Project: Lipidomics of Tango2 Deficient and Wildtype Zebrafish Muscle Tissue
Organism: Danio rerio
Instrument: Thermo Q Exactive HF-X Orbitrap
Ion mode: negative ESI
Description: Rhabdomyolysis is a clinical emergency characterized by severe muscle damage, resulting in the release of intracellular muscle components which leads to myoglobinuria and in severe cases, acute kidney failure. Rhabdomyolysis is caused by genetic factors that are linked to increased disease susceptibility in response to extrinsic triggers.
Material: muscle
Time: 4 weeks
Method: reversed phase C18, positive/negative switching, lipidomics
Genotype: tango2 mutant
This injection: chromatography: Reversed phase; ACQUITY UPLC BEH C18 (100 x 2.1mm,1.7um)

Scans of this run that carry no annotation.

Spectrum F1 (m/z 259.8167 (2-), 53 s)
MINOR: [60.763, 215.722, 259.818]
INTERMEDIATE: [215.748]
DOMINANT: [221.843, 223.839]

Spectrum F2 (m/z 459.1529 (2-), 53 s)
MINOR: [60.278, 60.563, 65.321, 65.478, 74.237, 234.847, 445.281]
INTERMEDIATE: [219.281, 459.150]
DOMINANT: [245.091]

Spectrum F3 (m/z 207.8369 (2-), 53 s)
MINOR: [163.986, 207.838]
INTERMEDIATE: [157.863, 159.860, 162.839, 163.847]
DOMINANT: [125.873, 127.870]

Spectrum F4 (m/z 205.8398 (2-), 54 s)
MINOR: [162.982, 205.840, 217.480]
INTERMEDIATE: [157.863, 160.842, 161.850]
DOMINANT: [125.872]

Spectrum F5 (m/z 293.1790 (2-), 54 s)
MINOR: [60.640, 66.944, 148.897, 162.839, 164.836, 217.255, 252.988, 272.998]
DOMINANT: [96.959, 293.180]

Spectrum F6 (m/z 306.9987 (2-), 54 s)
MINOR: [60.572, 96.959, 160.841, 183.389, 214.926, 218.968, 266.988, 317.077]
INTERMEDIATE: [286.993]
DOMINANT: [306.999]

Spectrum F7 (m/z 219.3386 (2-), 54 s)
INTERMEDIATE: [127.869, 161.856, 174.990, 184.876, 201.879, 202.887]
DOMINANT: [129.867, 160.842, 201.835]

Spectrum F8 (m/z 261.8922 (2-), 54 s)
MINOR: [160.841]
INTERMEDIATE: [210.892, 218.001, 223.839, 228.903, 242.920, 246.870, 261.893, 279.858]
DOMINANT: [219.846]

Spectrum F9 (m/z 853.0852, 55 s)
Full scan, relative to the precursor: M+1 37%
MINOR: [228.125, 734.723]
INTERMEDIATE: [60.921, 60.924, 213.014, 701.112]
DOMINANT: [853.087]

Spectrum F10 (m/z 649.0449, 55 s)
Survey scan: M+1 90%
MINOR: [213.015, 347.013, 367.017, 387.023, 521.024, 580.052, 629.036]
INTERMEDIATE: [215.146, 435.024]
DOMINANT: [649.047]

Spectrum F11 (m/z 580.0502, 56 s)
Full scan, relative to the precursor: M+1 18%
MINOR: [60.926, 60.929, 215.017, 301.703, 367.036, 491.047, 540.038, 559.032, 560.044]
DOMINANT: [580.050]

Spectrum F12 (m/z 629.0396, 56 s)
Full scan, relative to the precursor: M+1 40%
MINOR: [66.919, 75.032, 184.778, 218.987, 416.031, 481.002, 501.013, 609.030]
DOMINANT: [629.039]

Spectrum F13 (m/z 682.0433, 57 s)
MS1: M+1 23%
MINOR: [60.921, 60.925, 229.010, 239.010, 452.194, 650.056]
INTERMEDIATE: [143.011, 213.015, 682.042]
DOMINANT: [453.034]

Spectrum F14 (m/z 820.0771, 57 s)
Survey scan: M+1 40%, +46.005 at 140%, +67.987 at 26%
INTERMEDIATE: [60.922, 133.863, 211.809, 301.708, 600.926, 702.596]
DOMINANT: [820.075]

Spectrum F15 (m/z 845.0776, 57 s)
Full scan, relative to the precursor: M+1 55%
INTERMEDIATE: [87.969, 646.553]
DOMINANT: [218.983, 845.075]

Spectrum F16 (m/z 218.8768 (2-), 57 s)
INTERMEDIATE: [127.870, 128.869, 184.877, 198.982, 202.886]
DOMINANT: [129.867, 160.841, 174.990, 201.835, 217.341]

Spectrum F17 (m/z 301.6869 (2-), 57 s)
INTERMEDIATE: [60.635, 74.603, 83.292, 167.137, 221.843, 223.841, 262.883]
DOMINANT: [217.332, 263.890, 265.889]

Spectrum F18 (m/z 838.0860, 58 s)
INTERMEDIATE: [80.995, 98.098, 120.022, 224.044, 307.830]
DOMINANT: [218.083, 838.095]

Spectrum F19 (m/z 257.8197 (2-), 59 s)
MINOR: [218.127, 257.819]
INTERMEDIATE: [219.846]
DOMINANT: [221.843]

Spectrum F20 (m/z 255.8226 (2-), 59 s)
MINOR: [215.062, 217.851]
DOMINANT: [219.846]

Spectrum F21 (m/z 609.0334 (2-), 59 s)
MINOR: [60.907, 193.402, 264.854, 301.656, 620.480]
INTERMEDIATE: [215.043, 215.069]
DOMINANT: [609.032]

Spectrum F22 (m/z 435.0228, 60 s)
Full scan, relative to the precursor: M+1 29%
MINOR: [60.924, 152.995, 327.005, 347.012, 367.020, 395.009, 415.019]
DOMINANT: [435.023]

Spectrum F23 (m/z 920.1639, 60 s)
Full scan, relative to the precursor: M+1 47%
INTERMEDIATE: [143.963, 555.126, 604.612]
DOMINANT: [301.705, 702.320, 920.166]

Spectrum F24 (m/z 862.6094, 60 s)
INTERMEDIATE: [60.925, 105.916, 477.749, 494.588, 528.021, 701.626]
DOMINANT: [60.922, 213.015, 301.703, 701.749]

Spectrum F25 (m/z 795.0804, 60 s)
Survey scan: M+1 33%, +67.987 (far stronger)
INTERMEDIATE: [60.584, 84.286, 105.611, 253.648, 281.203, 417.145]
DOMINANT: [218.635, 218.660, 795.084]

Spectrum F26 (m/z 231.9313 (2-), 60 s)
INTERMEDIATE: [99.925, 115.920, 116.928, 143.952, 159.860, 181.898, 187.943, 204.884]
DOMINANT: [127.870, 175.942]

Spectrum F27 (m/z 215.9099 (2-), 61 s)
MINOR: [126.881, 170.871]
INTERMEDIATE: [157.863]
DOMINANT: [125.872]

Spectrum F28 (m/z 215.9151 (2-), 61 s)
MINOR: [122.893, 126.881, 170.871]
INTERMEDIATE: [157.863]
DOMINANT: [125.873]

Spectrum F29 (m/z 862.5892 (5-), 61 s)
DOMINANT: [345.952, 346.638, 1351.111, 3601.387, 3602.939]

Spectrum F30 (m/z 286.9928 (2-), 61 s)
MINOR: [57.920, 216.988, 219.042, 219.067, 236.995, 247.001, 301.701, 305.004]
INTERMEDIATE: [266.985]
DOMINANT: [286.993]

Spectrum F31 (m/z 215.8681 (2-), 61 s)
MINOR: [122.894, 126.880, 170.870, 219.043]
INTERMEDIATE: [157.863]
DOMINANT: [125.872]

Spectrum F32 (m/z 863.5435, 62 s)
INTERMEDIATE: [68.063, 130.922, 141.023, 347.797]
DOMINANT: [61.057, 213.014, 255.050, 301.710, 635.979, 859.194]

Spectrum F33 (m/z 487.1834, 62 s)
MINOR: [165.217, 190.136, 244.893]
INTERMEDIATE: [173.058, 215.204, 220.156]
DOMINANT: [73.040, 215.229, 259.107, 487.182]

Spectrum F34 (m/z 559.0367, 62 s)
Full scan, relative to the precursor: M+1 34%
MINOR: [54.013, 63.052, 128.829, 165.194, 216.764, 223.751, 275.079, 282.243, 539.016]
DOMINANT: [559.036]

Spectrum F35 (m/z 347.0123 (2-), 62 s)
MINOR: [60.923, 144.395, 158.036, 248.972, 286.992, 301.656, 307.003, 340.535]
INTERMEDIATE: [327.006]
DOMINANT: [347.012]

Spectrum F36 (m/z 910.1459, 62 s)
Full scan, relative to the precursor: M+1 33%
DOMINANT: [95.080, 561.615, 702.459, 910.147]

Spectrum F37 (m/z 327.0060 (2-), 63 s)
MINOR: [54.246, 60.565, 70.922, 107.483, 139.829, 219.285, 240.990, 286.992]
INTERMEDIATE: [307.000]
DOMINANT: [327.005]

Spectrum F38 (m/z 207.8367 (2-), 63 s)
MINOR: [163.987, 207.837, 219.024]
INTERMEDIATE: [157.862, 159.860, 162.839, 163.847]
DOMINANT: [125.872, 127.870]

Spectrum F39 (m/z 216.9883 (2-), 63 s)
MINOR: [126.873, 128.878, 145.027, 181.898, 219.011]
INTERMEDIATE: [125.872, 159.860, 172.993, 216.988]
DOMINANT: [127.869]

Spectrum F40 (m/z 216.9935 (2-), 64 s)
MINOR: [125.872, 126.873, 128.878, 172.867, 181.898, 219.300]
INTERMEDIATE: [145.027, 159.860, 172.992]
DOMINANT: [127.869]

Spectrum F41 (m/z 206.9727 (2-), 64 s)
MINOR: [75.002, 157.863]
INTERMEDIATE: [125.872, 127.869, 159.860, 162.838, 163.846, 206.972]
DOMINANT: [118.992, 162.982]

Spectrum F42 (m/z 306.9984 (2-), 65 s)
MINOR: [60.764, 96.959, 125.320, 162.839, 197.808, 199.805, 266.987]
INTERMEDIATE: [215.737, 286.993]
DOMINANT: [307.000]

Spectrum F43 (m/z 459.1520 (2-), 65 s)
MINOR: [60.561, 75.118, 91.278, 167.308, 190.012, 194.120, 293.185]
INTERMEDIATE: [219.469, 459.151]
DOMINANT: [245.091]

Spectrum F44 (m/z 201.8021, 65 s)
INTERMEDIATE: [166.833]
DOMINANT: [164.836, 201.802]

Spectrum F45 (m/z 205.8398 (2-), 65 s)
MINOR: [123.877, 205.840]
INTERMEDIATE: [157.863, 160.842, 161.849]
DOMINANT: [125.872]

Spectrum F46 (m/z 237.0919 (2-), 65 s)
MINOR: [80.964, 106.980, 193.066, 207.081, 218.508]
INTERMEDIATE: [79.956]
DOMINANT: [237.092]

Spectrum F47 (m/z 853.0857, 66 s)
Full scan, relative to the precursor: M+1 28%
MINOR: [61.062, 89.019, 118.979, 260.945, 306.993, 393.425, 621.059]
INTERMEDIATE: [213.013]
DOMINANT: [215.146, 853.089]

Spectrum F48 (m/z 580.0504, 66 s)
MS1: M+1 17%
MINOR: [217.901, 217.926, 237.092, 238.094, 367.035, 491.049, 511.041, 559.038, 560.043]
DOMINANT: [580.050]

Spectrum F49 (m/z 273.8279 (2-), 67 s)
MINOR: [68.995, 144.871, 160.842, 238.859]
INTERMEDIATE: [112.985, 273.828]
DOMINANT: [179.840]

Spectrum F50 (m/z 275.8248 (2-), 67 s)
MINOR: [68.995, 144.871, 146.868, 162.839, 215.339, 240.855]
INTERMEDIATE: [112.985, 275.825]
DOMINANT: [181.837]

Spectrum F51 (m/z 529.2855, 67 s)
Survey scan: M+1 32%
MINOR: [66.013, 96.959, 267.161, 429.051, 476.290]
DOMINANT: [529.285]

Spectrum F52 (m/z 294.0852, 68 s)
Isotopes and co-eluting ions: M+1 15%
MINOR: [150.041, 192.038, 207.040, 216.053, 237.092]
INTERMEDIATE: [59.013, 178.037, 206.068, 294.085]
DOMINANT: [234.063]

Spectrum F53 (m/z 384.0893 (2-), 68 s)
MINOR: [79.956, 216.330, 290.949, 384.087]
DOMINANT: [124.007, 237.092]

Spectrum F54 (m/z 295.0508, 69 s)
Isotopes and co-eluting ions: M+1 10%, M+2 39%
MINOR: [179.040, 207.071, 215.117, 234.063]
INTERMEDIATE: [235.066, 295.051]
DOMINANT: [237.092]

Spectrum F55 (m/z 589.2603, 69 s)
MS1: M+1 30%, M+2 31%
MINOR: [60.924, 96.959]
INTERMEDIATE: [589.259]
DOMINANT: [531.301]

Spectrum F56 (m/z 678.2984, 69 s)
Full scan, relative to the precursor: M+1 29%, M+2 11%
MINOR: [60.897, 96.959, 124.007, 215.071, 301.703]
INTERMEDIATE: [215.097, 678.296]
DOMINANT: [531.300]

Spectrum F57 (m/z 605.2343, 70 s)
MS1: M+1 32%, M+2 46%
MINOR: [60.925, 96.959, 605.234]
DOMINANT: [531.301]

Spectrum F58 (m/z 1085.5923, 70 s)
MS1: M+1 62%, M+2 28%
MINOR: [96.959, 215.032, 215.059]
INTERMEDIATE: [1085.589]
DOMINANT: [531.301]

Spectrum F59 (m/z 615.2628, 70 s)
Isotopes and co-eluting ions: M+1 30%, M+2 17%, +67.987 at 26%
MINOR: [60.924, 96.959]
DOMINANT: [531.301]

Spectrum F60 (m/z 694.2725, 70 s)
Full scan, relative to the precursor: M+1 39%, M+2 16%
MINOR: [60.927, 96.959, 124.007]
DOMINANT: [531.301]
